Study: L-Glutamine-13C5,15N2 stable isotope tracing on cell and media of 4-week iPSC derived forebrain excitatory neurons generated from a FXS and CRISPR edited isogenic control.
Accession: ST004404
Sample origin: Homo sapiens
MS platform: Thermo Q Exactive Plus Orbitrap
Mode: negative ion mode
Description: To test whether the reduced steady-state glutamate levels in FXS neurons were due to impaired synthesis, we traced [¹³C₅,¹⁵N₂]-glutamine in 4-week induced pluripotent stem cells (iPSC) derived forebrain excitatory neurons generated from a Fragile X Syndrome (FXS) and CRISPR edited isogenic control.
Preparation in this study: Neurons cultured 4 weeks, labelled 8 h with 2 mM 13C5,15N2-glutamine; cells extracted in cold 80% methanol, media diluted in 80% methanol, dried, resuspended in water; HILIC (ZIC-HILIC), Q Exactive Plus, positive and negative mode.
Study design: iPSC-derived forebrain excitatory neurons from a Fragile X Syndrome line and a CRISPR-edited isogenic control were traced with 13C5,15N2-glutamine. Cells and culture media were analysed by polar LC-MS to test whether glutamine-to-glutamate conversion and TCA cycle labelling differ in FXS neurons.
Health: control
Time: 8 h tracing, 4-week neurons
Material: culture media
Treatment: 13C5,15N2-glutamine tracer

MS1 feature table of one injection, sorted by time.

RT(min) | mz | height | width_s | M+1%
2.36 | 301.121 | 2.3e5 | 7 | -
2.38 | 201.113 | 1.9e5 | 14 | -
2.38 | 185.118 | 1.8e5 | 20 | -
2.38 | 229.108 | 1.4e5 | 10 | -
2.38 | 243.124 | 9.9e4 | 14 | -
2.38 | 159.102 | 8.0e4 | 7 | -
2.38 | 215.129 | 7.2e4 | 7 | -
2.39 | 447.130 | 1.4e5 | 7 | 22
2.39 | 228.160 | 9.2e4 | 4 | -
2.39 | 561.251 | 8.0e4 | 6 | 56
2.40 | 171.102 | 5.8e5 | 11 | -
2.40 | 163.076 | 4.2e5 | 17 | -
2.40 | 149.060 | 3.6e5 | 10 | -
2.40 | 556.235 | 3.2e5 | 4 | 46
2.40 | 215.092 | 3.1e5 | 10 | -
2.40 | 157.086 | 3.0e5 | 27 | -
2.40 | 127.075 | 3.0e5 | 13 | -
2.40 | 155.070 | 2.8e5 | 20 | -
2.40 | 524.208 | 2.6e5 | 4 | 37
2.40 | 187.097 | 2.5e5 | 13 | -
2.40 | 285.126 | 2.4e5 | 5 | 17
2.40 | 526.166 | 2.0e5 | 5 | 30
2.40 | 141.091 | 1.7e5 | 29 | -
2.40 | 241.108 | 1.5e5 | 14 | -
2.40 | 145.086 | 1.5e5 | 6 | -
2.40 | 113.060 | 1.4e5 | 75 | -
2.40 | 259.119 | 1.4e5 | 7 | -
2.40 | 173.118 | 1.4e5 | 22 | -
2.40 | 169.086 | 1.3e5 | 30 | -
2.40 | 261.135 | 1.1e5 | 6 | -
2.40 | 154.086 | 1.0e5 | 11 | -
2.40 | 183.102 | 1.0e5 | 11 | -
2.40 | 139.075 | 9.6e4 | 19 | -
2.40 | 542.219 | 9.4e4 | 5 | 41
2.40 | 245.103 | 9.1e4 | 14 | -
2.40 | 187.133 | 8.7e4 | 7 | -
2.40 | 225.113 | 8.5e4 | 21 | -
2.40 | 554.219 | 8.4e4 | 6 | -
2.40 | 153.091 | 8.4e4 | 16 | -
2.40 | 309.102 | 8.2e4 | 5 | -
2.40 | 357.062 | 8.1e4 | 4 | -
2.40 | 271.119 | 7.6e4 | 13 | -
2.40 | 245.139 | 7.5e4 | 10 | -
2.41 | 366.215 | 1.9e5 | 6 | 13
2.43 | 163.039 | 2.1e5 | 16 | -
2.43 | 151.075 | 1.9e5 | 17 | -
2.43 | 199.097 | 1.7e5 | 12 | -
2.43 | 164.890 | 1.5e5 | 19 | -
2.43 | 185.027 | 1.3e5 | 13 | -
2.45 | 162.893 | 4.8e5 | 20 | -
2.45 | 160.896 | 4.0e5 | 20 | -
2.45 | 120.900 | 3.4e5 | 20 | -
2.45 | 213.963 | 3.2e5 | 14 | -
2.45 | 171.011 | 3.0e5 | 23 | -
2.45 | 454.112 | 2.2e5 | 9 | -
2.45 | 172.991 | 1.6e5 | 20 | -
2.45 | 420.070 | 1.3e5 | 12 | 13
2.45 | 140.071 | 9.7e4 | 20 | -
2.48 | 160.051 | 7.6e5 | 6 | -
2.48 | 138.066 | 7.4e5 | 64 | -
2.48 | 98.023 | 7.3e5 | 302 | -
2.48 | 158.046 | 7.2e5 | 6 | -
2.48 | 210.078 | 7.1e5 | 6 | -
2.48 | 190.073 | 7.1e5 | 6 | -
2.48 | 137.035 | 7.1e5 | 43 | -
2.48 | 119.024 | 7.0e5 | 6 | -
2.48 | 184.062 | 7.0e5 | 6 | -
2.48 | 225.089 | 6.9e5 | 3 | 12
2.48 | 125.035 | 6.8e5 | 10 | -
2.48 | 196.062 | 6.6e5 | 6 | -
2.48 | 108.055 | 6.4e5 | 61 | -
2.48 | 201.077 | 6.3e5 | 6 | -
2.48 | 214.073 | 6.3e5 | 6 | -
2.48 | 185.082 | 6.3e5 | 19 | -
2.48 | 150.030 | 6.1e5 | 6 | -
2.48 | 134.071 | 6.1e5 | 10 | -
2.48 | 117.019 | 6.1e5 | 6 | -
2.48 | 200.094 | 6.0e5 | 6 | -
2.48 | 212.094 | 6.0e5 | 6 | -
2.48 | 96.055 | 5.9e5 | 10 | -
2.48 | 164.046 | 5.8e5 | 6 | -
2.48 | 155.035 | 5.6e5 | 6 | -
2.48 | 111.019 | 5.6e5 | 10 | -
2.48 | 97.039 | 5.5e5 | 61 | -
2.48 | 152.046 | 5.3e5 | 6 | -
2.48 | 228.089 | 5.1e5 | 3 | -
2.48 | 161.082 | 5.1e5 | 6 | -
2.48 | 203.093 | 5.0e5 | 6 | -
2.48 | 174.067 | 5.0e5 | 6 | -
2.48 | 188.057 | 5.0e5 | 6 | -
2.48 | 165.077 | 4.9e5 | 6 | -
2.48 | 75.007 | 4.8e5 | 247 | -
2.48 | 123.019 | 4.7e5 | 6 | -
2.48 | 156.056 | 4.7e5 | 6 | -
2.48 | 120.019 | 4.7e5 | 6 | -
2.48 | 89.013 | 4.7e5 | 6 | -
2.48 | 174.078 | 4.6e5 | 6 | -
2.48 | 138.030 | 4.6e5 | 10 | -
2.48 | 237.089 | 4.6e5 | 3 | -
2.48 | 160.062 | 4.5e5 | 6 | -
